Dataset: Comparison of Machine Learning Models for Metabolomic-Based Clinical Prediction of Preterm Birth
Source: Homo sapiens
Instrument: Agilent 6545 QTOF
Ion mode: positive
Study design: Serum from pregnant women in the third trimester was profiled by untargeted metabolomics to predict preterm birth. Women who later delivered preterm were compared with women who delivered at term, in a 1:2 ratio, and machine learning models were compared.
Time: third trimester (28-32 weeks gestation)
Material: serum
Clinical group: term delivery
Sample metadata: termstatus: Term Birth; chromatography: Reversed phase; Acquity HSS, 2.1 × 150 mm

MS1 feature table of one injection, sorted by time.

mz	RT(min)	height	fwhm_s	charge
557.378	12.50	2.4e3	3	1
489.353	12.50	2.1e3	5	-
513.352	12.50	1.3e3	3	1
485.320	12.50	1.2e3	3	1
511.335	12.50	9.5e2	4	1
90.976	12.50	8.9e2	4	-
515.368	12.50	7.7e2	4	-
393.197	12.50	6.7e2	3	-
579.359	12.50	6.3e2	3	-
461.322	12.50	5.5e2	4	-
325.210	12.50	5.1e2	4	-
140.068	12.50	1.5e3	5	-
340.164	12.50	9.8e2	7	-
281.247	12.50	8.3e2	4	-
353.264	12.50	5.4e2	3	-
475.338	12.50	5.2e2	3	-
509.319	12.51	7.2e2	5	1
531.361	12.51	2.0e3	3	1
561.410	12.51	1.6e3	5	1
437.192	12.51	1.3e3	6	1
303.153	12.51	6.8e2	6	-
635.483	12.51	6.3e2	3	-
553.343	12.52	5.7e2	3	-
487.338	12.52	2.1e3	6	1
640.343	12.52	7.8e2	3	-
532.455	12.52	5.8e2	4	-
381.203	12.55	1.3e3	4	1
407.149	12.55	5.3e2	7	-
512.429	12.55	5.0e2	9	-
510.413	12.57	6.0e2	4	-
477.353	12.57	1.2e3	3	-
500.429	12.59	6.5e2	3	-
140.995	12.60	8.9e2	25	-
548.610	12.60	6.6e2	12	1
98.961	12.61	2.5e3	18	-
186.980	12.61	1.9e3	24	-
145.954	12.61	1.1e3	22	-
99.968	12.62	1.2e3	24	-
114.956	12.64	6.2e2	16	-
245.879	12.64	5.2e2	17	-
284.910	12.65	7.4e2	20	-
536.610	12.67	6.1e2	13	-
243.884	12.69	1.2e3	22	-
502.351	12.74	2.3e3	3	-
487.337	12.74	6.4e2	3	-
363.181	12.75	2.7e3	3	1
479.275	12.75	6.0e2	3	-
574.408	12.76	1.1e3	3	1
535.323	12.79	7.3e2	3	-
558.396	12.79	7.3e2	3	-
502.387	12.86	1.6e3	4	1
558.377	12.89	7.4e2	9	-
469.387	12.89	2.7e3	3	1
514.445	12.91	2.9e3	3	1
521.418	12.91	1.1e3	6	1
582.205	12.94	1.2e3	2	1
584.486	12.95	1.6e3	3	1
614.460	12.95	1.1e3	7	-
559.130	12.95	6.3e2	2	-
542.383	12.96	2.8e3	4	-
535.333	12.96	1.0e3	6	1
605.375	12.97	1.2e3	3	1
613.441	12.97	5.2e2	6	-
537.411	12.97	3.2e3	3	1
559.393	12.97	2.0e3	3	1
543.396	12.97	1.5e3	5	1
541.384	12.97	1.4e3	5	-
493.324	12.97	1.3e3	6	1
535.394	12.97	6.2e2	6	-
519.399	12.97	6.1e2	5	-
565.381	12.97	5.9e2	5	-
557.378	12.97	5.1e2	5	-
226.951	12.98	3.3e3	7	-
489.353	12.98	2.4e3	5	-
537.350	12.98	1.1e3	5	1
511.335	12.98	1.1e3	5	-
633.467	12.98	7.5e2	5	-
581.374	12.98	6.2e2	4	-
437.192	12.98	1.4e3	7	-
614.370	12.98	5.7e2	6	-
90.976	12.99	2.2e3	5	-
158.963	12.99	1.9e3	7	-
449.140	12.99	8.4e2	5	-
401.135	12.99	7.0e2	3	-
469.325	12.99	5.7e2	6	-
301.210	12.99	5.1e2	5	-
515.368	12.99	3.2e3	5	1
140.068	12.99	1.3e3	7	-
675.377	12.99	9.2e2	3	-
490.356	12.99	7.6e2	5	-
659.375	12.99	5.7e2	5	-
586.502	13.00	2.3e3	5	1
107.967	13.00	1.1e3	18	-
491.308	13.00	7.1e2	4	-
615.460	13.01	7.8e2	7	-
243.941	13.01	1.1e3	83	-
517.384	13.01	1.1e3	6	1
539.367	13.02	1.1e3	5	1
613.367	13.02	1.9e3	6	-
396.222	13.03	7.7e2	9	-
